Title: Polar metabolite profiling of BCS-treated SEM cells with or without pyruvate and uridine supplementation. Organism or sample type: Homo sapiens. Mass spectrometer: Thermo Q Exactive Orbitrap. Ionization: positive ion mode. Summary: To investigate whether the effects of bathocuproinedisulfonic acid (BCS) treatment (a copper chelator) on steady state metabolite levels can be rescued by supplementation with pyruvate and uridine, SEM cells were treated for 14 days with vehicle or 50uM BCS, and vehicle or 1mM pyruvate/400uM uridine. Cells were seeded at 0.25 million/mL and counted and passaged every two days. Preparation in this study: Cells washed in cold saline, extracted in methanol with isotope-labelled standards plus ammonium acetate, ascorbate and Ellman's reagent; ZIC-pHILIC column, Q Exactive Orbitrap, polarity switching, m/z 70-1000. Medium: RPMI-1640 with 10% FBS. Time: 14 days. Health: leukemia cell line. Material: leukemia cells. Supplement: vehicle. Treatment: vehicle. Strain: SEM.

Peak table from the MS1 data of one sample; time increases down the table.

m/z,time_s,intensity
372.042,558,3.7e5
409.074,558,3.4e5
80.049,558,1.9e5
424.568,558,1.8e5
178.122,558,1.6e5
554.111,558,1.3e5
218.995,558,1.2e5
523.570,558,1.2e5
73.028,558,9.2e4
216.062,559,5.1e5
73.789,559,3.1e5
90.091,559,3.0e5
368.047,559,2.5e5
431.560,559,2.0e5
200.068,559,1.9e5
415.026,559,1.8e5
377.026,559,1.6e5
342.101,559,1.3e5
247.092,559,1.1e5
371.313,559,1.0e5
73.788,559,1.0e5
265.111,561,3.1e5
483.107,561,1.7e5
190.118,561,1.6e5
235.633,561,1.6e5
847.125,561,1.6e5
864.119,561,1.6e5
542.067,561,1.0e5
250.999,561,9.7e4
173.091,561,9.2e4
153.090,561,8.4e4
301.112,562,5.0e5
157.060,562,3.6e5
321.091,562,3.3e5
317.076,562,1.8e5
124.039,562,8.8e4
419.108,562,8.5e4
127.050,562,8.1e4
492.112,563,5.1e5
416.065,563,2.9e5
155.042,563,2.8e5
70.028,563,2.4e5
98.023,563,1.7e5
240.047,563,1.7e5
372.543,563,1.6e5
128.034,563,1.3e5
550.065,563,1.1e5
575.029,563,9.7e4
200.037,563,8.5e4
340.085,563,8.4e4
190.049,563,7.8e4
217.081,563,6.5e4
257.076,565,4.8e5
133.067,565,3.7e5
742.087,565,3.7e5
567.048,565,3.3e5
391.016,565,2.7e5
324.091,565,2.6e5
276.070,565,2.5e5
133.019,565,2.1e5
323.143,565,1.6e5
457.156,565,1.4e5
134.044,565,1.3e5
207.047,565,1.1e5
157.133,565,5.1e4
347.070,566,5.7e5
335.090,566,5.1e5
473.117,566,3.1e5
398.014,566,3.1e5
329.060,566,3.0e5
281.060,566,2.7e5
239.065,566,2.4e5
333.105,566,2.2e5
172.060,566,2.1e5
365.103,566,1.8e5
188.055,566,1.5e5
245.076,566,1.3e5
84.042,566,1.3e5
255.058,566,1.2e5
773.036,566,1.1e5
292.971,566,1.1e5
296.096,566,9.8e4
333.111,566,9.7e4
408.091,566,9.5e4
219.995,566,8.5e4
415.078,566,8.2e4
136.039,566,7.2e4
426.102,566,7.0e4
304.112,566,6.0e4
274.273,566,5.3e4
88.112,568,5.2e5
294.081,568,4.8e5
212.052,568,3.7e5
461.014,568,3.4e5
233.026,568,3.3e5
693.128,568,3.1e5
250.091,568,3.1e5
417.042,568,2.8e5
184.073,568,2.3e5
83.060,568,2.2e5
